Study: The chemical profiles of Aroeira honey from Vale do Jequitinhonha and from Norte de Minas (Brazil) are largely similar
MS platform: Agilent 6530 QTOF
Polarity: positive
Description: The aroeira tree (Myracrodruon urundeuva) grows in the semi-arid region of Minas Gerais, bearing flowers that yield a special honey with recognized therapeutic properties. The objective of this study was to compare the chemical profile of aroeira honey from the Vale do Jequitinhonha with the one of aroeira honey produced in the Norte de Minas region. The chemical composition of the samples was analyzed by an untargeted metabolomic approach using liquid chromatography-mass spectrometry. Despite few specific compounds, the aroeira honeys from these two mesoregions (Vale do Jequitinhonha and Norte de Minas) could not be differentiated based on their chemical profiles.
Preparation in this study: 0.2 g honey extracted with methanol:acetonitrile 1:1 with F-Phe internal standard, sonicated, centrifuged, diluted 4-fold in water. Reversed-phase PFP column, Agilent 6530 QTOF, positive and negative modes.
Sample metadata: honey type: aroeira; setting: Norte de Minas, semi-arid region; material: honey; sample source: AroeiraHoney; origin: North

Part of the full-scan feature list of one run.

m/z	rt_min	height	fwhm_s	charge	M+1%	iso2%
105.036	2.13	8.8e2	11	-	-	-
325.272	2.13	8.6e2	10	-	-	-
329.172	2.13	2.0e3	4	-	-	-
106.973	2.13	1.4e3	5	-	-	-
145.013	2.13	1.3e3	5	-	-	-
135.116	2.13	1.0e3	2	-	-	-
255.268	2.13	1.0e3	5	-	-	-
142.907	2.13	8.8e2	18	-	-	-
113.963	2.14	1.7e3	6	-	-	-
104.009	2.14	1.5e3	21	-	-	-
119.086	2.14	9.4e2	5	-	-	-
273.219	2.14	8.8e2	9	-	-	-
152.903	2.15	1.7e3	7	-	-	-
297.240	2.15	1.7e3	7	-	-	-
213.185	2.15	9.7e2	5	-	-	-
140.956	2.16	2.8e3	5	-	-	-
203.053	2.17	1.7e3	5	-	-	-
141.957	2.17	1.3e3	6	-	-	-
371.317	2.17	1.1e3	4	-	-	-
133.065	2.17	9.0e2	7	-	-	-
331.322	2.17	8.7e2	5	-	-	-
188.881	2.17	8.7e2	2	-	-	-
122.970	2.18	1.5e3	4	-	-	-
179.071	2.18	1.1e3	5	-	-	-
175.920	2.18	1.1e3	5	-	-	-
240.943	2.19	2.5e3	63	-	-	-
118.087	2.19	2.1e3	6	-	-	-
127.039	2.19	1.1e3	5	-	-	-
134.942	2.19	1.1e3	7	-	-	-
271.205	2.19	1.0e3	5	-	-	-
150.112	2.19	9.4e2	3	-	-	-
238.119	2.20	2.4e3	4	-	-	-
353.303	2.20	1.4e3	21	-	-	-
216.123	2.20	9.8e2	8	-	-	-
309.168	2.21	2.1e3	7	-	-	-
293.183	2.21	1.0e3	4	-	-	-
565.347	2.22	1.2e3	5	-	-	-
130.008	2.22	1.0e3	4	-	-	-
579.363	2.22	8.6e2	6	-	-	-
399.186	2.22	8.5e2	8	-	-	-
196.877	2.23	1.4e3	5	-	-	-
400.169	2.23	1.2e3	4	-	-	-
457.272	2.23	2.5e3	6	1	31	-
266.842	2.23	2.1e3	3	-	-	-
190.911	2.23	1.6e3	2	-	-	-
116.892	2.23	1.3e3	3	-	-	-
336.843	2.24	3.0e3	2	-	-	-
292.846	2.24	2.5e3	2	-	-	-
124.924	2.24	2.3e3	3	-	-	-
282.815	2.24	1.9e3	2	-	-	-
214.848	2.24	1.4e3	4	-	-	-
432.768	2.24	1.2e3	2	-	-	-
320.869	2.24	1.2e3	3	-	-	-
326.815	2.24	1.1e3	2	-	-	-
516.728	2.24	9.8e2	3	-	-	-
364.793	2.24	9.7e2	2	-	-	-
309.164	2.25	1.4e3	5	-	-	-
485.300	2.26	9.4e2	5	-	-	-
431.241	2.27	1.9e3	6	1	31	-
231.989	2.27	1.8e3	3	-	-	-
369.277	2.27	1.4e3	4	-	-	-
457.201	2.27	8.5e2	3	-	-	-
122.966	2.28	1.3e3	5	-	-	-
518.137	2.28	9.3e2	6	-	-	-
313.214	2.28	8.9e2	3	-	-	-
383.095	2.28	8.5e2	4	-	-	-
122.097	2.29	2.9e3	4	-	-	-
393.296	2.29	1.5e3	8	-	-	-
394.042	2.29	1.3e3	5	-	-	-
471.217	2.29	1.2e3	5	-	-	-
378.069	2.29	1.2e3	4	-	-	-
167.034	2.29	9.3e2	5	-	-	-
175.118	2.29	2.3e3	4	-	-	-
168.076	2.29	2.2e3	6	-	-	-
128.951	2.29	1.9e3	8	-	-	-
246.096	2.29	1.7e3	6	-	-	-
353.303	2.29	9.2e2	7	-	-	-
112.086	2.29	9.2e2	5	-	-	-
138.964	2.30	2.6e3	6	-	-	-
189.161	2.30	2.5e3	4	-	-	-
121.030	2.30	2.0e3	4	-	-	-
120.954	2.30	2.0e3	6	-	-	-
264.099	2.30	1.7e3	3	-	-	-
194.093	2.30	1.6e3	4	-	-	-
297.240	2.30	1.3e3	6	-	-	-
154.096	2.30	1.3e3	5	-	-	-
100.957	2.30	1.2e3	7	-	-	-
343.191	2.30	1.2e3	4	-	-	-
315.153	2.30	1.1e3	5	-	-	-
329.172	2.30	1.1e3	4	-	-	-
138.103	2.30	8.6e2	6	-	-	-
254.114	2.31	3.2e3	5	-	-	-
236.110	2.31	2.3e3	4	-	-	-
266.123	2.31	2.1e3	4	-	-	-
166.959	2.31	1.4e3	6	-	-	-
202.100	2.31	1.3e3	5	-	-	-
276.106	2.31	1.2e3	3	-	-	-
133.927	2.31	1.2e3	6	-	-	-
134.893	2.31	1.2e3	5	-	-	-
279.159	2.31	1.1e3	9	-	-	-
104.009	2.31	1.1e3	7	-	-	-
127.071	2.31	9.1e2	3	-	-	-
312.129	2.32	3.0e3	4	-	-	-
272.124	2.32	2.4e3	7	-	-	-
140.957	2.32	2.0e3	5	-	-	-
152.903	2.32	1.7e3	6	-	-	-
391.286	2.32	1.7e3	8	-	-	-
146.081	2.32	1.6e3	7	-	-	-
462.171	2.33	2.7e3	10	-	-	-
386.165	2.33	2.0e3	6	-	-	-
193.929	2.33	1.2e3	4	-	-	-
122.058	2.33	1.0e3	5	-	-	-
356.153	2.33	9.7e2	6	-	-	-
923.017	2.34	2.6e3	4	1	18	-
118.085	2.34	2.4e3	7	-	-	-
152.073	2.34	1.4e3	7	-	-	-
311.142	2.34	9.6e2	5	-	-	-
179.069	2.34	9.2e2	5	-	-	-
445.795	2.34	9.2e2	5	-	-	-
141.959	2.34	9.0e2	7	-	-	-
250.127	2.34	8.7e2	3	-	-	-
131.929	2.34	2.1e3	7	-	-	-
152.070	2.34	2.0e3	4	-	-	-
207.032	2.34	9.9e2	4	-	-	-
158.082	2.34	9.5e2	5	-	-	-
347.087	2.34	9.4e2	4	-	-	-
247.130	2.35	2.8e3	4	-	-	-
128.071	2.35	1.5e3	8	-	-	-
404.097	2.35	1.5e3	5	-	-	-
113.964	2.35	1.3e3	8	-	-	-
141.002	2.35	9.4e2	9	-	-	-
249.044	2.36	3.3e3	3	-	-	-
301.017	2.36	2.4e3	4	-	-	-
251.036	2.36	2.1e3	3	-	-	-
234.148	2.36	2.0e3	6	-	-	-
414.269	2.36	1.3e3	7	-	-	-
170.087	2.36	1.3e3	2	-	-	-
390.190	2.36	1.1e3	2	-	-	-
231.098	2.36	1.0e3	4	-	-	-
405.097	2.37	1.9e3	5	-	-	-
526.174	2.37	1.7e3	5	-	-	-
218.102	2.37	1.4e3	6	-	-	-
140.962	2.37	1.4e3	6	-	-	-
112.956	2.37	1.3e3	4	-	-	-
275.993	2.37	1.3e3	5	-	-	-
360.177	2.37	1.1e3	6	-	-	-
350.148	2.37	9.9e2	6	-	-	-
442.190	2.37	9.8e2	3	-	-	-
225.036	2.37	9.4e2	2	-	-	-
497.056	2.38	3.1e3	3	-	-	-
124.991	2.38	2.3e3	9	-	-	-
453.029	2.38	2.1e3	3	-	-	-
419.081	2.38	1.7e3	2	-	-	-
185.029	2.38	1.6e3	4	-	-	-
180.977	2.38	1.2e3	3	-	-	-
169.058	2.38	1.1e3	2	-	-	-
283.000	2.38	1.0e3	4	-	-	-
233.137	2.38	1.0e3	3	-	-	-
398.164	2.38	1.0e3	6	-	-	-
341.115	2.38	9.2e2	7	-	-	-
274.089	2.39	3.2e3	4	-	-	-
244.118	2.39	3.2e3	4	-	-	-
174.076	2.39	2.9e3	5	-	-	-
126.948	2.39	2.6e3	4	-	-	-
332.966	2.39	2.5e3	4	-	-	-
433.020	2.39	2.1e3	4	-	-	-
428.210	2.39	2.0e3	3	-	-	-
277.050	2.39	1.8e3	4	-	-	-
126.970	2.39	1.7e3	3	-	-	-
111.054	2.39	1.7e3	8	-	-	-
388.119	2.39	1.4e3	5	-	-	-
202.107	2.39	1.3e3	3	-	-	-
432.169	2.39	1.3e3	9	-	-	-
130.992	2.39	1.2e3	3	-	-	-
399.087	2.39	1.1e3	4	-	-	-
412.180	2.39	1.1e3	7	-	-	-
513.032	2.39	1.1e3	3	-	-	-
211.021	2.39	1.0e3	3	-	-	-
479.046	2.39	9.1e2	4	-	-	-
176.970	2.40	3.0e3	2	-	-	-
229.030	2.40	2.7e3	4	-	-	-
458.186	2.40	2.3e3	4	-	-	-
405.051	2.40	2.2e3	5	-	-	-
597.112	2.40	2.1e3	3	-	-	-
110.013	2.40	2.0e3	7	-	-	-
379.064	2.40	1.9e3	2	-	-	-
140.986	2.40	1.9e3	9	-	-	-
171.022	2.40	1.8e3	2	-	-	-
449.003	2.40	1.7e3	4	-	-	-
488.197	2.40	1.5e3	8	-	-	-
387.040	2.40	1.4e3	3	-	-	-
106.050	2.40	1.2e3	8	-	-	-
363.176	2.40	1.2e3	2	-	-	-
266.996	2.40	1.1e3	2	-	-	-
434.178	2.40	9.9e2	4	-	-	-
136.990	2.40	9.6e2	3	-	-	-
236.991	2.40	9.1e2	3	-	-	-
268.103	2.40	3.2e3	4	-	-	-
290.123	2.40	2.9e3	6	-	-	-
198.968	2.40	2.6e3	4	-	-	-
140.023	2.40	1.9e3	3	-	-	-
471.216	2.40	1.3e3	3	-	-	-
495.019	2.40	1.3e3	3	-	-	-
440.175	2.40	1.2e3	8	-	-	-
156.958	2.40	1.0e3	4	-	-	-
172.972	2.40	1.0e3	2	-	-	-
542.156	2.41	3.3e3	4	-	-	-
775.136	2.41	2.6e3	2	-	-	-
172.061	2.41	2.4e3	4	-	-	-
759.163	2.41	2.4e3	2	-	-	-
202.071	2.41	2.4e3	7	-	-	-
289.056	2.41	2.3e3	3	-	-	-
316.105	2.41	2.3e3	5	-	-	-
821.161	2.41	1.8e3	2	-	-	-
349.071	2.41	1.8e3	4	-	-	-
436.139	2.41	1.6e3	3	-	-	-
112.042	2.41	1.4e3	3	-	-	-
395.117	2.41	9.9e2	3	-	-	-
642.236	2.41	9.4e2	10	-	-	-
857.259	2.42	3.3e3	4	2	58	-
412.146	2.42	3.0e3	3	-	-	-
729.155	2.42	2.9e3	3	-	-	-
739.158	2.42	2.9e3	2	-	-	-
295.117	2.42	2.9e3	4	-	-	-
264.076	2.42	2.5e3	6	-	-	-
525.665	2.42	2.2e3	4	2	80	-
532.141	2.42	2.1e3	7	-	-	-
118.050	2.42	2.0e3	3	-	-	-
567.104	2.42	1.7e3	3	-	-	-
444.629	2.42	1.6e3	4	2	65	-
549.091	2.42	1.5e3	3	-	-	-
703.198	2.42	1.3e3	4	-	-	-
273.581	2.42	1.2e3	4	-	-	-
711.143	2.42	1.2e3	3	-	-	-
516.161	2.43	2.6e3	4	2	34	-
784.219	2.43	1.9e3	3	-	-	-
382.138	2.43	1.4e3	4	-	-	-
871.252	2.43	1.3e3	2	-	-	-
298.102	2.43	1.2e3	3	-	-	-
169.023	2.43	1.0e3	3	-	-	-
283.069	2.43	8.7e2	5	-	-	-
430.156	2.44	3.3e3	4	-	-	-
221.034	2.44	2.5e3	3	-	-	-
152.024	2.44	1.6e3	6	-	-	-
384.084	2.44	1.3e3	11	-	-	-
192.044	2.45	3.4e3	5	-	-	-
938.785	2.45	1.7e3	3	-	-	-
126.055	2.45	1.6e3	10	-	-	-
101.008	2.45	1.4e3	7	-	-	-
865.248	2.45	1.4e3	4	-	-	-
767.728	2.45	1.2e3	3	-	-	-
648.234	2.45	1.1e3	6	-	-	-
1019.810	2.45	1.1e3	2	-	-	-
192.049	2.45	3.0e3	4	-	-	-
364.083	2.45	3.0e3	5	-	-	-
278.089	2.45	1.9e3	5	-	-	-
396.150	2.45	1.8e3	9	-	-	-
148.061	2.45	1.6e3	7	-	-	-
142.052	2.45	1.4e3	7	-	-	-
853.255	2.45	1.1e3	3	-	-	-
311.074	2.46	3.4e3	4	-	-	-
487.171	2.46	2.9e3	7	-	-	-
114.056	2.46	2.4e3	14	-	-	-
245.113	2.46	2.3e3	5	-	-	-
515.144	2.46	2.1e3	4	-	-	-
173.028	2.46	2.0e3	7	-	-	-
152.986	2.46	1.7e3	6	-	-	-
365.058	2.46	1.6e3	9	-	-	-
198.097	2.46	1.3e3	6	-	-	-
426.162	2.46	1.2e3	12	-	-	-
530.167	2.46	1.1e3	6	-	-	-
848.750	2.46	1.0e3	4	-	-	-
263.062	2.47	3.4e3	5	-	-	-
182.996	2.47	2.8e3	8	-	-	-
226.077	2.47	2.8e3	6	-	-	-
307.012	2.47	2.7e3	3	-	-	-
489.100	2.47	2.6e3	3	-	-	-
213.083	2.47	2.2e3	5	-	-	-
186.077	2.47	2.2e3	11	-	-	-
103.039	2.47	1.8e3	10	-	-	-
111.008	2.47	1.4e3	4	-	-	-
379.032	2.47	1.2e3	4	-	-	-
434.621	2.47	1.1e3	3	-	-	-
344.144	2.47	1.1e3	6	-	-	-
821.162	2.47	8.7e2	3	-	-	-
146.023	2.48	3.3e3	4	-	-	-
208.063	2.48	3.2e3	6	-	-	-
155.028	2.48	3.1e3	5	-	-	-
119.050	2.48	3.0e3	6	-	-	-
113.024	2.48	2.6e3	7	-	-	-
351.108	2.48	1.9e3	5	-	-	-
630.225	2.48	1.8e3	5	-	-	-
175.040	2.48	1.7e3	5	-	-	-
196.062	2.48	1.7e3	5	-	-	-
167.033	2.48	1.7e3	10	-	-	-
920.286	2.48	1.2e3	3	-	-	-
197.044	2.48	1.2e3	5	-	-	-
173.045	2.48	1.2e3	5	-	-	-
152.040	2.48	1.1e3	6	-	-	-
495.021	2.48	1.1e3	2	-	-	-
631.218	2.48	1.0e3	4	-	-	-
470.184	2.48	8.5e2	7	-	-	-
757.239	2.49	3.3e3	5	-	-	-
159.076	2.49	3.3e3	5	-	-	-
147.045	2.49	3.2e3	6	-	-	-
121.029	2.49	3.1e3	7	-	-	-
452.147	2.49	3.1e3	4	-	-	-
117.055	2.49	3.0e3	6	-	-	-
195.066	2.49	2.9e3	6	-	-	-
243.087	2.49	2.8e3	5	-	-	-
183.064	2.49	2.8e3	4	-	-	-
133.066	2.49	2.4e3	6	-	-	-
613.194	2.49	2.3e3	5	-	-	-
469.168	2.49	1.8e3	5	-	-	-
143.033	2.49	1.6e3	6	-	-	-
1063.335	2.49	1.5e3	4	1	56	-
565.178	2.49	1.4e3	6	-	-	-
164.069	2.49	1.3e3	9	-	-	-
243.017	2.49	1.3e3	5	-	-	-
178.059	2.49	9.1e2	3	-	-	-
549.177	2.49	8.5e2	3	-	-	-
379.104	2.50	3.4e3	3	-	-	-
567.192	2.50	3.3e3	4	-	-	-
729.245	2.50	3.3e3	3	1	24	-
369.118	2.50	2.8e3	4	-	-	-
121.063	2.50	2.2e3	4	-	-	-
141.055	2.50	2.1e3	5	-	-	-
405.138	2.50	1.9e3	4	-	-	-
125.061	2.50	1.8e3	7	-	-	-
187.060	2.50	1.6e3	6	-	-	-
345.103	2.50	1.5e3	10	-	-	-
811.272	2.50	1.5e3	6	-	-	-
151.074	2.50	1.4e3	5	-	-	-
444.166	2.50	1.3e3	4	-	-	-
333.096	2.50	1.2e3	3	-	-	-
617.173	2.50	1.1e3	3	-	-	-
775.244	2.50	1.1e3	4	-	-	-
685.193	2.50	1.0e3	3	-	-	-
891.302	2.50	1.0e3	3	-	-	-
901.283	2.50	3.2e3	4	1	38	-
559.166	2.50	3.1e3	4	1	32	-
649.219	2.50	3.0e3	7	1	32	-
703.208	2.50	1.5e3	4	-	-	-
157.050	2.50	1.4e3	4	-	-	-
919.294	2.50	1.4e3	3	-	-	-
721.221	2.50	1.0e3	4	-	-	-
334.122	2.50	9.9e2	3	-	-	-
421.135	2.51	2.4e3	5	-	-	-
167.069	2.51	1.2e3	4	-	-	-
116.108	2.52	3.3e3	4	-	-	-
653.190	2.52	1.8e3	7	-	-	-
105.070	2.52	1.1e3	7	-	-	-
277.108	2.52	1.0e3	3	-	-	-
453.171	2.53	2.8e3	6	-	-	-
361.083	2.53	2.0e3	7	-	-	-
797.231	2.53	1.4e3	6	-	-	-
316.110	2.53	1.3e3	3	-	-	-
1334.406	2.53	1.1e3	3	-	-	-
1319.414	2.54	2.3e3	5	1	60	72
1481.460	2.54	1.6e3	5	-	-	-
1091.328	2.54	1.0e3	9	-	-	-
106.066	2.55	2.1e3	4	-	-	-
100.076	2.55	1.2e3	2	-	-	-
1010.812	2.55	1.1e3	7	-	-	-
301.140	2.56	3.3e3	5	-	-	-
1015.307	2.56	1.9e3	10	-	-	-
254.114	2.56	1.7e3	5	-	-	-
1091.336	2.56	1.7e3	4	-	-	-
436.134	2.56	1.4e3	4	-	-	-
1176.374	2.56	1.1e3	7	-	-	-
1172.358	2.56	1.1e3	9	2	85	-
218.102	2.56	1.1e3	7	-	-	-
930.299	2.56	9.8e2	2	1	81	-
1343.917	2.56	9.7e2	5	-	-	-
293.091	2.56	3.2e3	3	-	-	-
302.135	2.56	3.0e3	5	-	-	-
1033.305	2.56	2.2e3	3	-	-	-
379.122	2.56	2.2e3	4	-	-	-
191.542	2.56	1.7e3	3	-	-	-
428.177	2.56	1.7e3	4	-	-	-
306.118	2.56	1.5e3	9	-	-	-
1181.865	2.56	1.5e3	7	-	-	-
1262.387	2.56	1.3e3	7	-	-	-
379.031	2.56	1.1e3	3	-	-	-
1253.384	2.56	1.1e3	5	-	-	-
577.108	2.56	1.1e3	3	-	-	-
469.065	2.56	1.0e3	3	-	-	-
947.787	2.56	9.9e2	3	-	-	-
937.270	2.56	9.8e2	8	-	-	-
185.042	2.57	3.3e3	4	-	-	-
687.212	2.57	3.2e3	3	2	51	-
606.190	2.57	3.0e3	3	2	56	-
228.088	2.57	3.0e3	4	-	-	-
166.055	2.57	2.9e3	4	-	-	-
272.567	2.57	2.9e3	4	-	-	-
1019.313	2.57	2.7e3	10	-	-	-
298.105	2.57	2.5e3	4	-	-	-
259.041	2.57	2.1e3	5	-	-	-
848.257	2.57	1.9e3	5	2	61	-
245.064	2.57	1.8e3	3	-	-	-
